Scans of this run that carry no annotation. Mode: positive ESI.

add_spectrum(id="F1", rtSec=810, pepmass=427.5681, mass=[211.094, 267.170, 269.135, 283.323, 285.151, 289.073, 300.229, 305.322, 309.118, 309.319, 313.240, 327.209, 339.155, 381.271, 391.344, 392.330, 409.259, 410.248], intensity=[10, 17, 16, 7, 15, 6, 6, 7, 15, 8, 9, 13, 14, 18, 25, 10, 100, 43])

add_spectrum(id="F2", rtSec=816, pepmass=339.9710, mass=[107.096, 109.108, 133.053, 135.173, 149.094, 159.076, 189.164, 213.136, 215.161, 217.028, 229.185, 243.206, 244.114, 245.022, 255.191, 257.128, 283.214, 297.227], intensity=[56, 38, 34, 35, 61, 46, 39, 48, 84, 35, 76, 49, 40, 31, 41, 47, 100, 50])

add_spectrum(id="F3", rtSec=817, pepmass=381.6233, mass=[123.116, 195.959, 201.084, 206.084, 248.147, 294.148, 307.163, 325.209, 330.367, 335.084, 338.995, 339.167, 340.072, 347.272, 353.335, 363.201, 365.275, 373.241], intensity=[12, 20, 11, 17, 20, 24, 22, 12, 26, 36, 21, 18, 58, 13, 34, 76, 100, 24])

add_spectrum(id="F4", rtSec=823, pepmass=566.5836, mass=[312.294, 341.262, 342.265, 386.746, 387.252, 387.724, 388.205, 417.241, 507.325, 509.255, 521.208, 537.354, 547.330, 548.381, 549.348, 550.390, 551.271, 551.601], intensity=[13, 76, 21, 10, 100, 49, 44, 13, 13, 8, 14, 19, 20, 20, 16, 20, 14, 14])

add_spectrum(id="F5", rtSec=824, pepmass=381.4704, mass=[134.084, 144.970, 161.172, 170.983, 173.041, 227.077, 253.116, 320.152, 323.203, 325.305, 335.221, 339.125, 341.224, 355.179, 363.196, 364.201, 365.209, 366.241], intensity=[16, 25, 18, 35, 25, 22, 45, 26, 56, 100, 17, 29, 27, 29, 65, 27, 66, 16])

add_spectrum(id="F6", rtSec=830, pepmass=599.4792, mass=[342.369, 385.165, 429.212, 467.229, 515.277, 537.217, 541.339, 555.275, 557.231, 564.477, 580.049, 580.270, 581.130, 581.365, 582.191, 582.472, 583.393, 588.803], intensity=[24, 23, 33, 29, 43, 24, 51, 100, 26, 23, 29, 28, 61, 60, 37, 23, 45, 24])

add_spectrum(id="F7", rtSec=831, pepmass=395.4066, mass=[199.085, 251.163, 252.128, 253.098, 269.162, 271.176, 279.160, 293.181, 294.245, 307.205, 308.176, 311.192, 312.218, 325.195, 335.214, 337.223, 377.261, 378.252], intensity=[7, 37, 9, 10, 46, 12, 9, 42, 15, 26, 7, 100, 18, 20, 8, 9, 89, 21])

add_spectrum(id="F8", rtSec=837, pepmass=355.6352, mass=[109.143, 145.088, 147.074, 159.112, 173.049, 187.132, 197.097, 203.102, 211.117, 215.105, 217.094, 229.064, 241.112, 243.108, 267.141, 281.171, 337.250, 338.259], intensity=[17, 23, 24, 41, 18, 22, 17, 17, 25, 17, 15, 23, 20, 16, 21, 49, 100, 27])

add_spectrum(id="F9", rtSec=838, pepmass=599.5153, mass=[291.084, 355.335, 409.255, 433.196, 462.303, 467.182, 485.425, 537.197, 545.125, 555.215, 556.213, 557.296, 563.047, 569.169, 580.432, 581.329, 582.518, 583.617], intensity=[13, 13, 24, 16, 14, 14, 19, 14, 13, 29, 14, 19, 12, 20, 22, 53, 100, 20])

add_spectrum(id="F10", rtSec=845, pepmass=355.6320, mass=[119.004, 133.115, 145.058, 157.102, 159.101, 161.091, 163.065, 173.075, 215.093, 225.173, 229.117, 243.110, 245.137, 271.229, 281.250, 295.196, 299.149, 337.265], intensity=[11, 12, 13, 11, 13, 21, 14, 12, 12, 12, 12, 17, 15, 14, 15, 13, 13, 100])

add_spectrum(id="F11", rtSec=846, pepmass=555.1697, mass=[264.232, 296.274, 297.298, 298.341, 300.218, 310.245, 371.215, 387.151, 411.253, 479.337, 511.113, 535.346, 536.458, 537.347, 538.449, 538.603, 550.505, 551.211], intensity=[15, 75, 40, 32, 17, 16, 32, 17, 16, 15, 38, 28, 100, 80, 47, 18, 16, 16])

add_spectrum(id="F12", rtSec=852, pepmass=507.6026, mass=[195.056, 196.043, 251.122, 252.108, 311.197, 313.244, 314.195, 333.025, 349.139, 381.231, 407.149, 430.994, 461.211, 465.081, 467.152, 489.214, 491.135, 491.361], intensity=[100, 9, 60, 7, 5, 21, 5, 7, 4, 6, 6, 6, 4, 5, 5, 27, 4, 6])

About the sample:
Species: Fungi
MS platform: amaZon X
Preparation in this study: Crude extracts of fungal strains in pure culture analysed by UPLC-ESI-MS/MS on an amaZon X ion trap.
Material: crude extract of pure fungal culture
Setting: root endosphere isolate
Method: UPLC-ESI-MS/MS, amaZon X
Project: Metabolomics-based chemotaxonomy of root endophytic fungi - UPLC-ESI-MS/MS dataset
